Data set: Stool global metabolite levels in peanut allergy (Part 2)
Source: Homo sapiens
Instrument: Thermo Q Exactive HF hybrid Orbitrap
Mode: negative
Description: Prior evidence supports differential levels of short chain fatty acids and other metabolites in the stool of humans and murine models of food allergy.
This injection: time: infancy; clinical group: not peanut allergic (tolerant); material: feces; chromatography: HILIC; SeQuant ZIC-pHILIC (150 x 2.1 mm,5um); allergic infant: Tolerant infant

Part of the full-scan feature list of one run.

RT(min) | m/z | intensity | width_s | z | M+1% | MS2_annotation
3.44 | 469.2262 | 2.2e6 | 10 | 1 | 24 |
3.44 | 231.0514 | 7.2e5 | 10 | 2 | 19 |
3.44 | 246.1546 | 6.9e5 | 33 | 2 | 40 |
3.44 | 247.0825 | 6.2e5 | 10 | 2 | 28 |
3.44 | 200.0679 | 4.4e5 | 7 | - | - |
3.44 | 451.3425 | 4.1e5 | 14 | 1 | 18 |
3.44 | 301.0713 | 3.3e5 | 8 | - | - |
3.44 | 239.1285 | 3.0e5 | 12 | - | - |
3.44 | 241.1172 | 3.0e5 | 12 | - | - |
3.47 | 399.1481 | 3.5e6 | 9 | 1 | 15 |
3.47 | 589.3026 | 2.9e6 | 9 | 1 | 31 |
3.47 | 911.4991 | 2.4e6 | 12 | 1 | 47 |
3.47 | 204.0909 | 1.1e6 | 9 | 2 | 23 |
3.47 | 243.1710 | 9.8e5 | 10 | - | - |
3.47 | 495.2249 | 9.3e5 | 12 | 2 | 57 |
3.47 | 218.0853 | 7.5e5 | 7 | - | - |
3.47 | 235.1836 | 7.2e5 | 16 | - | - |
3.47 | 465.3217 | 4.8e5 | 12 | 1 | 31 |
3.47 | 107.0493 | 4.6e5 | 11 | - | - |
3.47 | 208.1281 | 4.1e5 | 9 | - | - |
3.47 | 175.0967 | 3.6e5 | 6 | - | - |
3.47 | 254.1522 | 3.5e5 | 37 | 2 | 46 |
3.47 | 373.0708 | 3.1e5 | 7 | 2 | 45 |
3.47 | 245.1468 | 3.0e5 | 26 | - | - |
3.47 | 217.1078 | 2.9e5 | 11 | - | - |
3.47 | 495.3324 | 2.9e5 | 36 | - | - |
3.47 | 437.2900 | 2.8e5 | 12 | - | - |
3.50 | 235.1171 | 1.5e8 | 9 | 2 | 27 |
3.50 | 405.2645 | 7.7e6 | 9 | 1 | 22 |
3.50 | 941.5091 | 4.2e6 | 13 | 1 | 50 |
3.50 | 236.1150 | 4.2e6 | 9 | 2 | 22 |
3.50 | 68.9945 | 3.9e6 | 7 | - | - |
3.50 | 192.0622 | 2.4e6 | 8 | 2 | 21 |
3.50 | 233.1471 | 7.6e5 | 16 | 2 | 36 |
3.50 | 198.0804 | 5.3e5 | 11 | - | - |
3.50 | 409.1897 | 5.2e5 | 11 | - | - |
3.50 | 214.6094 | 4.4e5 | 17 | 2 | 22 |
3.50 | 260.1704 | 4.1e5 | 44 | - | - |
3.50 | 314.2083 | 3.7e5 | 9 | - | - |
3.50 | 271.1556 | 3.5e5 | 9 | - | - |
3.50 | 219.1307 | 3.5e5 | 16 | 2 | 31 |
3.53 | 115.0752 | 1.5e8 | 8 | 1 | 5 |
3.53 | 471.2419 | 8.4e6 | 9 | 1 | 20 |
3.53 | 343.2124 | 3.7e6 | 11 | 1 | 14 | C18H31O6-
3.53 | 510.2300 | 1.9e6 | 13 | 2 | 56 |
3.53 | 345.2279 | 1.7e6 | 9 | 1 | 24 |
3.53 | 182.0452 | 1.7e6 | 9 | - | - |
3.53 | 235.1810 | 1.2e6 | 7 | - | - |
3.53 | 317.1503 | 1.2e6 | 7 | 1 | 12 |
3.53 | 220.1388 | 1.1e6 | 9 | 2 | 37 |
3.53 | 255.1597 | 9.8e5 | 15 | 2 | 26 |
3.53 | 407.4259 | 9.6e5 | 9 | - | - |
3.53 | 273.1707 | 9.5e5 | 9 | - | - |
3.53 | 254.0722 | 9.0e5 | 11 | 2 | 30 |
3.53 | 521.2740 | 8.6e5 | 6 | 2 | 32 |
3.53 | 241.1139 | 7.8e5 | 8 | - | - |
3.53 | 490.2484 | 7.2e5 | 7 | 2 | 35 |
3.53 | 327.2178 | 7.0e5 | 15 | - | - |
3.53 | 171.1021 | 6.6e5 | 16 | - | - |
3.53 | 299.1209 | 6.6e5 | 7 | - | - |
3.53 | 505.2543 | 6.5e5 | 11 | 2 | 63 |
3.53 | 341.1965 | 6.2e5 | 15 | - | - |
3.53 | 232.1393 | 6.1e5 | 9 | - | - |
3.53 | 241.1439 | 5.6e5 | 11 | - | - |
3.53 | 256.1677 | 5.3e5 | 13 | - | - |
3.53 | 675.3051 | 5.0e5 | 8 | 2 | 58 |
3.53 | 242.6081 | 4.7e5 | 13 | - | - |
3.53 | 269.1756 | 4.5e5 | 26 | - | - |
3.53 | 573.2732 | 4.5e5 | 14 | 2 | 66 |
3.53 | 243.1237 | 4.4e5 | 9 | - | - |
3.53 | 301.1187 | 4.3e5 | 9 | - | - |
3.53 | 197.1176 | 4.3e5 | 7 | - | - |
3.53 | 195.0858 | 4.2e5 | 32 | - | - |
3.53 | 385.1329 | 4.1e5 | 9 | - | - |
3.53 | 441.2850 | 4.1e5 | 9 | - | - |
3.53 | 528.2563 | 4.0e5 | 11 | - | - |
3.53 | 491.2860 | 4.0e5 | 7 | - | - |
3.53 | 129.0548 | 3.9e5 | 8 | - | - |
3.53 | 241.0985 | 3.9e5 | 7 | - | - |
3.53 | 198.1255 | 3.7e5 | 8 | - | - |
3.53 | 357.1914 | 3.5e5 | 13 | - | - |
3.53 | 229.1442 | 3.5e5 | 13 | - | - |
3.53 | 330.2031 | 3.4e5 | 9 | - | - |
3.53 | 197.0726 | 3.3e5 | 7 | - | - |
3.53 | 513.2519 | 3.3e5 | 9 | - | - |
3.53 | 186.1129 | 3.2e5 | 15 | - | - |
3.53 | 242.1521 | 3.2e5 | 11 | - | - |
3.53 | 300.1926 | 3.2e5 | 13 | - | - |
3.53 | 185.1177 | 3.0e5 | 11 | - | - |
3.53 | 300.1296 | 2.9e5 | 13 | - | - |
3.53 | 529.2648 | 2.9e5 | 17 | - | - |
3.53 | 957.5026 | 2.9e5 | 16 | 1 | 87 |
3.56 | 407.2803 | 1.6e8 | 8 | 1 | 25 |
3.56 | 226.9781 | 1.2e7 | 8 | - | - |
3.56 | 227.1286 | 7.7e6 | 8 | 1 | 12 |
3.56 | 815.5669 | 2.1e6 | 8 | 1 | 43 |
3.56 | 215.6169 | 1.8e6 | 9 | 2 | 17 |
3.56 | 196.0932 | 1.7e6 | 8 | 2 | 21 |
3.56 | 113.0056 | 1.5e6 | 7 | 1 | 9 |
3.56 | 232.0588 | 1.5e6 | 16 | - | - |
3.56 | 115.0529 | 1.3e6 | 8 | - | - |
3.56 | 359.2073 | 1.2e6 | 11 | 1 | 20 |
3.56 | 432.2426 | 1.1e6 | 8 | - | - |
3.56 | 185.0542 | 1.1e6 | 8 | - | - |
3.56 | 115.0980 | 9.8e5 | 9 | - | - |
3.56 | 423.2749 | 8.7e5 | 22 | 1 | 26 |
3.56 | 453.2849 | 8.2e5 | 9 | 1 | 13 |
3.56 | 229.1553 | 8.0e5 | 9 | - | - |
3.56 | 407.7815 | 7.8e5 | 8 | - | - |
3.56 | 112.7000 | 7.7e5 | 16 | - | - |
3.56 | 242.0884 | 7.5e5 | 8 | - | - |
3.56 | 206.0818 | 7.3e5 | 11 | 1 | 24 |
3.56 | 393.1957 | 6.7e5 | 8 | - | - |
3.56 | 491.2558 | 6.7e5 | 9 | 2 | 86 |
3.56 | 303.1527 | 6.7e5 | 11 | - | - |
3.56 | 302.1456 | 6.5e5 | 8 | 2 | 59 |
3.56 | 179.0993 | 5.9e5 | 8 | - | - |
3.56 | 208.0644 | 5.6e5 | 8 | - | - |
3.56 | 456.2360 | 5.5e5 | 11 | 2 | 52 |
3.56 | 319.1296 | 5.4e5 | 9 | - | - |
3.56 | 464.2768 | 5.3e5 | 9 | 1 | 33 |
3.56 | 476.2514 | 5.1e5 | 14 | 2 | 76 |
3.56 | 221.1014 | 4.8e5 | 15 | 2 | 17 |
3.56 | 112.9967 | 4.7e5 | 13 | - | - |
3.56 | 389.2170 | 4.7e5 | 6 | - | - |
3.56 | 215.0650 | 4.6e5 | 8 | - | - |
3.56 | 483.2358 | 4.6e5 | 7 | - | - |
3.56 | 421.2593 | 4.2e5 | 11 | - | - |
3.56 | 361.2226 | 4.1e5 | 9 | - | - |
3.56 | 471.7431 | 4.1e5 | 14 | - | - |
3.56 | 301.1377 | 4.0e5 | 19 | - | - |
3.56 | 218.1231 | 3.9e5 | 9 | - | - |
3.56 | 466.2910 | 3.9e5 | 6 | - | - |
3.56 | 113.0276 | 3.8e5 | 11 | - | - |
3.56 | 287.1862 | 3.8e5 | 9 | - | - |
3.56 | 194.1048 | 3.7e5 | 9 | - | - |
3.56 | 232.5951 | 3.6e5 | 9 | - | - |
3.56 | 170.0940 | 3.5e5 | 11 | - | - |
3.56 | 551.2340 | 3.4e5 | 8 | - | - |
3.56 | 295.1117 | 3.3e5 | 6 | - | - |
3.56 | 253.1444 | 3.0e5 | 9 | - | - |
3.56 | 194.0781 | 2.9e5 | 13 | - | - |
3.56 | 202.1281 | 2.9e5 | 13 | - | - |
3.56 | 381.2278 | 2.9e5 | 9 | - | - |
3.59 | 112.9845 | 5.3e8 | 14 | 1 | 2 |
3.59 | 68.9946 | 1.6e7 | 13 | - | - |
3.59 | 174.9853 | 1.4e7 | 14 | 1 | 3 |
3.59 | 113.2700 | 7.4e5 | 13 | - | - |
3.59 | 225.1127 | 5.2e5 | 19 | - | - |
3.59 | 185.1290 | 5.0e5 | 14 | - | - |
3.59 | 219.1313 | 4.9e5 | 11 | 2 | 22 |
3.59 | 172.0972 | 4.3e5 | 14 | - | - |
3.59 | 218.0818 | 3.0e5 | 7 | - | - |
3.59 | 84.0078 | 3.0e5 | 7 | - | - |
3.63 | 112.9629 | 6.1e6 | 11 | 1 | 2 |
3.63 | 113.0063 | 5.8e6 | 9 | 1 | 2 |
3.63 | 242.1067 | 1.2e6 | 33 | - | - |
3.63 | 146.0239 | 7.0e5 | 15 | - | - |
3.63 | 169.7704 | 4.3e5 | 11 | - | - |
3.63 | 383.0379 | 4.0e5 | 17 | - | - |
3.63 | 544.2702 | 3.5e5 | 19 | 2 | 64 |
3.65 | 552.7696 | 7.9e5 | 20 | - | - |
3.65 | 112.9415 | 3.4e5 | 14 | - | - |
3.65 | 654.2997 | 2.9e5 | 18 | 2 | 72 |
3.68 | 113.0066 | 3.4e6 | 8 | 1 | 4 |
3.68 | 127.0755 | 2.8e5 | 13 | - | - |
3.78 | 269.0455 | 2.5e7 | 19 | 1 | 12 |
3.78 | 552.2682 | 9.4e5 | 31 | - | - |
3.81 | 121.0286 | 1.4e6 | 12 | - | - |
3.81 | 101.0775 | 6.7e5 | 5 | - | - |
3.81 | 172.0973 | 3.6e5 | 30 | - | - |
3.86 | 150.0011 | 2.4e6 | 12 | 1 | 5 |
3.86 | 101.0781 | 1.3e6 | 8 | - | - |
3.86 | 101.0411 | 1.2e6 | 9 | - | - |
3.92 | 253.0505 | 1.3e7 | 20 | 1 | 10 |
3.94 | 165.9783 | 5.1e6 | 11 | 1 | 5 |
3.94 | 101.0781 | 1.3e6 | 6 | - | - |
3.99 | 101.0414 | 1.6e6 | 6 | - | - |
3.99 | 101.0780 | 1.5e6 | 5 | - | - |
3.99 | 554.2829 | 3.8e5 | 73 | - | - |
4.01 | 101.0408 | 1.1e6 | 8 | - | - |
4.04 | 101.0417 | 1.4e6 | 8 | - | - |
4.12 | 101.0784 | 1.5e6 | 9 | 1 | 6 |
4.14 | 109.0285 | 9.3e5 | 11 | - | - |
4.14 | 321.1453 | 2.9e5 | 72 | - | - |
4.17 | 101.0412 | 1.7e6 | 11 | 1 | 6 |
4.17 | 263.1037 | 8.7e5 | 57 | - | - |
4.17 | 459.9998 | 6.3e5 | 32 | - | - |
4.17 | 188.9857 | 4.2e5 | 13 | 1 | 13 |
4.17 | 131.0706 | 3.3e5 | 40 | - | - |
4.21 | 101.0597 | 1.3e8 | 44 | 1 | 6 |
4.21 | 113.0347 | 5.7e5 | 17 | - | - |
4.24 | 135.0442 | 8.7e6 | 34 | - | - |
4.24 | 91.0542 | 5.8e6 | 34 | - | - |
4.24 | 395.0073 | 3.0e6 | 29 | 1 | 12 |
4.24 | 399.0012 | 7.2e5 | 32 | - | - |
4.24 | 458.0029 | 6.8e5 | 30 | 1 | 15 |
4.26 | 190.0538 | 3.9e5 | 43 | - | - |
4.29 | 101.0783 | 1.3e6 | 9 | 1 | 7 |
4.31 | 136.0477 | 4.6e5 | 29 | - | - |
4.34 | 138.0189 | 5.1e5 | 26 | - | - |
4.36 | 101.0778 | 1.4e6 | 10 | - | - |
4.40 | 101.0414 | 1.3e6 | 20 | - | - |
4.40 | 300.3515 | 3.4e5 | 6 | - | - |
4.47 | 125.0348 | 5.1e5 | 7 | - | - |
4.47 | 161.0813 | 2.8e5 | 35 | - | - |
4.54 | 101.0785 | 6.3e5 | 9 | - | - |
4.60 | 158.0816 | 9.5e5 | 40 | 1 | 5 |
4.60 | 173.0450 | 4.7e5 | 31 | - | - |
4.60 | 213.9756 | 3.5e5 | 18 | 2 | 19 |
4.60 | 93.0335 | 3.0e5 | 40 | - | - |
4.65 | 101.0418 | 3.7e5 | 4 | - | - |
4.65 | 114.9354 | 3.0e5 | 16 | - | - |
4.67 | 100.9847 | 3.5e5 | 71 | - | - |
4.69 | 101.0414 | 3.6e5 | 6 | - | - |
4.73 | 241.0829 | 3.6e5 | 26 | - | - |
4.75 | 188.0712 | 1.4e6 | 22 | 1 | 5 |
4.77 | 229.0806 | 4.6e5 | 68 | - | - |
4.82 | 204.9808 | 3.4e5 | 18 | - | - |
4.88 | 87.0585 | 3.6e5 | 7 | - | - |
4.93 | 119.0162 | 2.9e6 | 28 | - | - |
4.93 | 125.0347 | 2.6e6 | 29 | - | - |
4.95 | 87.0292 | 9.3e5 | 8 | - | - |
4.95 | 216.0332 | 9.0e5 | 19 | 1 | 5 |
4.95 | 285.1706 | 4.5e5 | 58 | 1 | 9 |
4.95 | 271.0822 | 3.0e5 | 35 | - | - |
4.98 | 173.9968 | 1.9e6 | 15 | - | - |
4.98 | 87.0584 | 1.2e6 | 7 | - | - |
5.00 | 151.0506 | 5.7e5 | 18 | - | - |
5.04 | 349.0022 | 3.3e6 | 17 | 1 | 11 |
5.04 | 87.0586 | 1.9e6 | 8 | - | - |
5.04 | 195.0658 | 1.4e6 | 31 | 1 | 8 |
5.12 | 87.0292 | 2.2e6 | 8 | - | - |
5.12 | 190.0100 | 1.2e6 | 16 | 2 | 14 |
5.12 | 113.0346 | 9.8e5 | 16 | - | - |
5.14 | 381.0285 | 5.1e6 | 15 | 1 | 12 |
5.14 | 87.0585 | 2.3e6 | 5 | - | - |
5.14 | 262.0696 | 2.8e5 | 93 | - | - |
5.16 | 243.1147 | 8.0e6 | 97 | 2 | 20 |
5.18 | 87.0590 | 2.2e6 | 8 | - | - |
5.18 | 487.2368 | 8.3e5 | 27 | 1 | 28 |
5.20 | 87.0440 | 1.7e8 | 27 | 1 | 5 |
5.22 | 333.0071 | 4.0e5 | 16 | 1 | 17 |
5.22 | 133.0496 | 3.7e5 | 7 | - | - |
5.27 | 87.0291 | 1.9e6 | 7 | 1 | 6 |
5.29 | 87.0588 | 2.4e6 | 15 | 1 | 5 |
5.32 | 87.0297 | 2.1e6 | 5 | 1 | 5 |
5.32 | 304.0690 | 4.6e5 | 33 | 2 | 25 |
5.32 | 201.1238 | 4.1e5 | 42 | - | - |
5.34 | 552.2680 | 8.5e5 | 38 | 2 | 70 |
5.34 | 319.0743 | 6.0e5 | 68 | - | - |
5.34 | 177.0396 | 4.6e5 | 15 | - | - |
5.36 | 133.0497 | 4.6e5 | 13 | 1 | 6 |
5.38 | 87.0296 | 1.5e6 | 10 | - | - |
5.48 | 122.0237 | 6.9e6 | 25 | - | - |
5.52 | 117.0547 | 2.0e6 | 21 | 1 | 2 |
5.52 | 87.0591 | 3.8e5 | 11 | - | - |
5.52 | 87.0298 | 3.0e5 | 5 | - | - |
5.56 | 144.0659 | 4.9e5 | 27 | - | - |
5.56 | 222.0437 | 3.4e5 | 34 | 1 | 7 |
5.65 | 166.0172 | 3.0e6 | 19 | 1 | 2 |
5.65 | 173.0450 | 3.8e5 | 20 | 1 | 7 |
5.74 | 165.0550 | 1.9e6 | 44 | 1 | 5 |
5.74 | 115.0755 | 2.9e5 | 54 | - | - |
5.77 | 111.0399 | 3.5e5 | 10 | - | - |
5.79 | 164.9856 | 2.0e6 | 13 | 1 | 2 |
5.81 | 111.0189 | 2.8e7 | 17 | 1 | 4 |
5.81 | 115.0391 | 4.6e5 | 23 | 1 | 4 |
5.84 | 188.0923 | 9.1e5 | 26 | 1 | 5 |
5.84 | 153.0187 | 2.9e5 | 17 | 1 | 6 |
5.86 | 158.0451 | 1.7e6 | 21 | 1 | 3 |
5.86 | 110.9983 | 3.3e5 | 4 | - | - |
5.96 | 165.0411 | 2.4e6 | 17 | 1 | 3 |
5.96 | 114.0551 | 4.5e5 | 18 | 1 | 3 |
5.98 | 214.0177 | 2.0e6 | 17 | 1 | 4 |
5.98 | 184.0610 | 4.7e5 | 20 | 1 | 6 |
6.00 | 87.0077 | 4.9e5 | 16 | - | - |
6.00 | 158.0817 | 4.2e5 | 24 | - | - |
6.00 | 199.0608 | 4.2e5 | 18 | 1 | 9 |
6.00 | 217.1190 | 3.7e5 | 31 | - | - |
6.15 | 179.0378 | 7.6e5 | 20 | 1 | 5 |
6.15 | 73.0170 | 3.9e5 | 6 | - | - |
6.17 | 312.1927 | 3.2e5 | 35 | - | - |
6.19 | 73.0175 | 4.7e5 | 5 | - | - |
6.21 | 73.0396 | 6.3e5 | 7 | - | - |
6.26 | 161.0448 | 1.4e6 | 24 | 1 | 3 |
6.26 | 73.0171 | 9.2e5 | 10 | - | - |
6.26 | 230.0884 | 3.3e5 | 28 | - | - |
6.30 | 437.2137 | 4.3e5 | 18 | 1 | 19 |
6.32 | 73.0284 | 6.6e7 | 19 | 1 | 4 |
6.32 | 218.1031 | 1.5e7 | 22 | 1 | 7 |
6.32 | 281.0988 | 5.0e5 | 24 | 1 | 7 |
6.32 | 174.0554 | 3.1e5 | 17 | - | - |
6.35 | 163.0607 | 4.1e5 | 29 | - | - |
6.35 | 222.9913 | 3.2e5 | 14 | - | - |
6.37 | 73.0398 | 8.9e5 | 11 | - | - |
6.37 | 73.0174 | 8.3e5 | 5 | 1 | 4 |
6.39 | 205.0712 | 6.1e5 | 25 | 1 | 10 |
6.41 | 73.0170 | 7.9e5 | 8 | 1 | 4 |
6.41 | 188.0559 | 6.6e5 | 20 | - | - |
6.44 | 174.0766 | 6.2e5 | 19 | 1 | 5 |
6.44 | 73.0173 | 4.7e5 | 11 | - | - |
6.44 | 228.0332 | 3.9e5 | 18 | 1 | 10 |
6.51 | 188.0923 | 3.0e5 | 20 | 1 | 7 |
6.54 | 147.0656 | 5.6e5 | 18 | - | - |
6.58 | 133.0497 | 2.2e6 | 18 | 1 | 3 |
6.58 | 130.0502 | 3.3e5 | 24 | - | - |
6.60 | 166.0173 | 1.1e6 | 15 | - | - |
6.60 | 251.0785 | 5.3e5 | 18 | 1 | 8 |
6.60 | 175.0243 | 3.3e5 | 15 | - | - |
6.65 | 164.0571 | 1.7e6 | 18 | 1 | 3 |
6.65 | 187.1083 | 4.3e5 | 22 | - | - |
6.70 | 191.0193 | 7.2e5 | 17 | 1 | 4 |
6.74 | 112.0506 | 7.7e5 | 14 | 1 | 3 |
6.78 | 185.0450 | 1.9e6 | 16 | 1 | 4 |
6.78 | 298.0693 | 1.2e6 | 44 | 2 | 20 |
6.78 | 597.1462 | 7.8e5 | 51 | 1 | 24 |
6.78 | 175.0606 | 3.8e5 | 21 | 1 | 7 |
6.81 | 103.0390 | 5.5e6 | 19 | 1 | 2 |
6.81 | 234.0979 | 3.2e5 | 19 | 1 | 9 |
6.83 | 111.0189 | 3.1e6 | 22 | 1 | 2 |
6.83 | 100.9846 | 5.9e5 | 53 | - | - |
6.88 | 243.0622 | 1.5e6 | 18 | 1 | 5 |
6.88 | 194.9964 | 1.5e6 | 17 | 1 | 3 |
6.95 | 306.0578 | 3.7e5 | 18 | - | - |
7.01 | 160.0608 | 1.3e6 | 20 | 1 | 3 |
7.04 | 164.0709 | 3.9e6 | 18 | 1 | 6 |
7.04 | 174.0983 | 8.5e5 | 15 | 1 | 2 |
7.06 | 215.0557 | 3.0e5 | 31 | - | - |
7.17 | 135.0302 | 6.5e6 | 19 | 1 | 3 |
7.19 | 172.0609 | 7.8e5 | 21 | 1 | 6 |
7.24 | 225.0069 | 3.8e5 | 17 | - | - |
7.26 | 174.0765 | 2.4e6 | 19 | 1 | 4 |
7.26 | 151.0392 | 1.3e6 | 17 | 1 | 5 |
7.26 | 159.0293 | 7.6e5 | 16 | 1 | 6 |
7.26 | 283.0639 | 6.7e5 | 36 | 2 | 23 |
7.26 | 567.1354 | 5.8e5 | 29 | 1 | 27 |
7.28 | 161.0447 | 2.7e7 | 16 | 1 | 6 |
7.28 | 205.0349 | 1.6e7 | 16 | 1 | 6 |
7.28 | 91.0389 | 6.7e6 | 16 | 1 | 1 |
7.28 | 253.1192 | 1.0e6 | 18 | - | - |
7.28 | 223.0455 | 4.3e5 | 15 | - | - |
7.28 | 323.0980 | 3.8e5 | 12 | 1 | 13 |
7.30 | 101.0233 | 8.9e5 | 16 | - | - |
7.40 | 224.0409 | 3.1e6 | 13 | 1 | 3 |
7.40 | 147.0290 | 2.1e6 | 16 | 1 | 3 |
7.40 | 221.0662 | 2.9e5 | 15 | 1 | 9 |
7.42 | 229.1078 | 8.3e5 | 17 | 1 | 8 |
7.45 | 114.0494 | 5.7e5 | 13 | - | - |
7.47 | 243.1237 | 3.9e6 | 20 | 1 | 7 |
7.47 | 135.0112 | 1.3e6 | 15 | 1 | 2 |
7.47 | 121.0572 | 1.1e6 | 16 | - | - |
7.50 | 180.0521 | 1.2e6 | 17 | 1 | 4 |
7.50 | 181.0361 | 2.9e5 | 17 | 1 | 8 |
7.52 | 306.1193 | 4.3e5 | 12 | 1 | 11 |
7.55 | 204.0873 | 5.6e5 | 21 | - | - |
7.55 | 123.9879 | 2.8e5 | 16 | - | - |
7.62 | 140.0345 | 7.4e5 | 11 | 1 | 4 |
7.62 | 184.0722 | 4.2e5 | 14 | 1 | 4 |
7.64 | 130.0863 | 8.2e6 | 20 | 1 | 4 |
7.64 | 137.1036 | 8.5e5 | 15 | - | - |
7.66 | 228.0986 | 2.8e5 | 13 | - | - |
7.70 | 111.0190 | 5.2e5 | 14 | 1 | 3 |
7.73 | 155.0090 | 1.5e6 | 13 | 1 | 3 |
7.73 | 128.0344 | 1.2e6 | 12 | 1 | 2 |
7.73 | 91.0389 | 7.0e5 | 11 | - | - |
7.78 | 265.0676 | 3.2e5 | 17 | 1 | 11 |
7.80 | 139.0503 | 9.5e6 | 14 | 1 | 4 |
7.83 | 206.0453 | 1.1e6 | 14 | 1 | 5 |
7.83 | 267.0735 | 6.4e5 | 16 | 1 | 11 |
7.83 | 202.0203 | 3.1e5 | 10 | 1 | 5 |
7.86 | 166.0536 | 3.0e5 | 121 | - | - |
7.88 | 202.0716 | 3.3e7 | 17 | 1 | 8 |
7.88 | 405.1513 | 1.0e6 | 13 | 1 | 16 | C16H25N2O10-
7.88 | 231.1234 | 6.0e5 | 14 | 1 | 12 |
7.91 | 163.0604 | 5.9e7 | 17 | 1 | 7 |
7.91 | 366.1403 | 1.5e6 | 12 | 1 | 13 |
7.91 | 335.1153 | 6.9e5 | 12 | 1 | 16 |
7.91 | 202.1228 | 2.9e5 | 11 | - | - |
7.91 | 189.0875 | 2.8e5 | 16 | 1 | 4 |
7.94 | 327.1294 | 1.4e6 | 14 | 1 | 11 | C12H23O10-
7.96 | 152.0305 | 4.2e6 | 16 | 1 | 1 |
7.96 | 305.0701 | 2.7e6 | 18 | 1 | 10 |
7.96 | 163.0238 | 4.2e5 | 13 | 1 | 7 |
7.96 | 268.0587 | 3.5e5 | 28 | - | - |
7.96 | 128.0708 | 2.9e5 | 17 | - | - |
7.99 | 152.5323 | 3.3e5 | 15 | 2 | 10 |
8.01 | 137.1037 | 8.2e5 | 16 | - | - |
8.01 | 91.0390 | 2.8e5 | 8 | - | - |
8.04 | 187.0719 | 1.4e6 | 13 | 1 | 5 |
8.06 | 171.0517 | 4.9e5 | 14 | - | - |
8.06 | 418.2459 | 4.1e5 | 19 | 1 | 27 |
8.06 | 537.1249 | 3.1e5 | 38 | - | - |
8.08 | 139.0061 | 3.2e6 | 12 | 1 | 2 |
8.08 | 215.0558 | 1.8e6 | 13 | 1 | 6 |
8.08 | 193.0712 | 1.5e6 | 16 | 1 | 5 |
8.08 | 144.0295 | 5.2e5 | 12 | - | - |
8.10 | 241.1079 | 6.3e5 | 14 | 1 | 10 |
8.13 | 176.0018 | 6.1e5 | 13 | 1 | 5 |
8.17 | 181.0500 | 9.7e6 | 17 | 1 | 8 |
